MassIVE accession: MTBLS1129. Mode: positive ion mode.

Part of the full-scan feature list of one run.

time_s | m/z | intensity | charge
226 | 772.912 | 8.6e3 | 2
226 | 762.743 | 8.4e3 | -
226 | 946.297 | 8.1e3 | -
226 | 653.220 | 7.9e3 | -
226 | 915.086 | 7.0e3 | -
226 | 788.749 | 7.0e3 | 3
226 | 861.245 | 5.4e3 | -
226 | 782.558 | 5.1e3 | -
226 | 717.539 | 4.9e3 | 3
226 | 711.383 | 4.5e3 | -
226 | 868.470 | 4.3e3 | -
226 | 914.693 | 3.6e4 | -
226 | 913.689 | 3.1e4 | -
226 | 768.235 | 2.9e4 | 1
226 | 768.404 | 2.6e4 | -
226 | 921.682 | 2.2e4 | -
226 | 921.882 | 2.1e4 | -
226 | 768.570 | 1.9e4 | -
226 | 921.480 | 1.6e4 | -
226 | 922.080 | 1.2e4 | -
226 | 853.251 | 1.2e4 | -
226 | 768.740 | 1.1e4 | -
226 | 918.482 | 1.0e4 | -
226 | 658.635 | 1.0e4 | -
226 | 946.695 | 9.8e3 | -
226 | 658.776 | 9.6e3 | -
226 | 765.577 | 9.4e3 | 2
226 | 658.495 | 8.7e3 | -
226 | 910.918 | 8.7e3 | 2
226 | 767.905 | 8.7e3 | 1
226 | 789.248 | 7.7e3 | -
226 | 861.045 | 7.4e3 | -
226 | 918.285 | 7.0e3 | -
226 | 946.900 | 7.0e3 | -
226 | 922.276 | 6.9e3 | -
226 | 620.264 | 6.6e3 | 3
226 | 653.358 | 6.6e3 | -
226 | 918.887 | 6.5e3 | -
226 | 747.210 | 6.3e3 | -
226 | 926.069 | 6.0e3 | -
226 | 747.401 | 5.6e3 | -
226 | 653.074 | 5.5e3 | -
226 | 853.049 | 5.4e3 | -
226 | 860.847 | 5.3e3 | -
226 | 774.554 | 5.3e3 | -
226 | 747.612 | 5.1e3 | -
226 | 929.262 | 5.1e3 | -
226 | 892.748 | 4.9e3 | -
226 | 926.272 | 4.5e3 | -
227 | 929.475 | 8.7e3 | -
227 | 933.751 | 6.1e3 | 2
227 | 658.919 | 5.8e3 | -
227 | 921.284 | 5.6e3 | -
227 | 929.824 | 5.6e3 | -
227 | 385.147 | 2.5e4 | 1
227 | 272.933 | 8.5e3 | -
228 | 835.435 | 5.5e3 | -
228 | 828.049 | 4.4e3 | -
228 | 827.850 | 5.8e3 | -
228 | 827.643 | 5.3e3 | -
229 | 255.945 | 1.2e4 | -
229 | 204.175 | 5.0e3 | -
229 | 844.049 | 3.3e4 | 1
229 | 851.842 | 8.7e3 | -
229 | 272.936 | 8.5e3 | -
229 | 773.878 | 7.5e3 | -
229 | 852.032 | 7.2e3 | -
229 | 851.638 | 7.0e3 | -
229 | 928.245 | 6.2e3 | -
229 | 710.036 | 6.0e3 | 3
229 | 928.447 | 5.9e3 | -
229 | 218.151 | 5.6e3 | -
229 | 774.046 | 5.5e3 | -
229 | 928.045 | 4.7e3 | 1
230 | 844.452 | 3.4e4 | -
230 | 844.653 | 2.2e4 | -
230 | 843.850 | 1.4e4 | 1
230 | 852.042 | 7.6e3 | -
230 | 852.246 | 5.3e3 | -
230 | 709.869 | 5.1e3 | 3
230 | 676.795 | 1.2e4 | 2
230 | 657.823 | 8.0e3 | 2
230 | 315.176 | 4.6e3 | -
230 | 872.217 | 4.3e3 | 2
230 | 807.435 | 7.7e3 | -
230 | 787.171 | 5.3e3 | -
230 | 807.636 | 9.0e3 | -
230 | 893.250 | 6.9e3 | -
230 | 126.991 | 5.2e3 | -
230 | 962.784 | 4.9e3 | -
230 | 608.750 | 4.9e3 | -
230 | 807.240 | 4.5e3 | -
230 | 786.973 | 4.5e3 | -
230 | 815.028 | 4.4e3 | -
231 | 742.907 | 6.7e3 | -
231 | 807.840 | 5.9e3 | -
231 | 742.407 | 4.5e3 | -
231 | 594.328 | 4.3e3 | -
231 | 742.652 | 7.9e3 | 2
231 | 236.999 | 6.6e3 | -
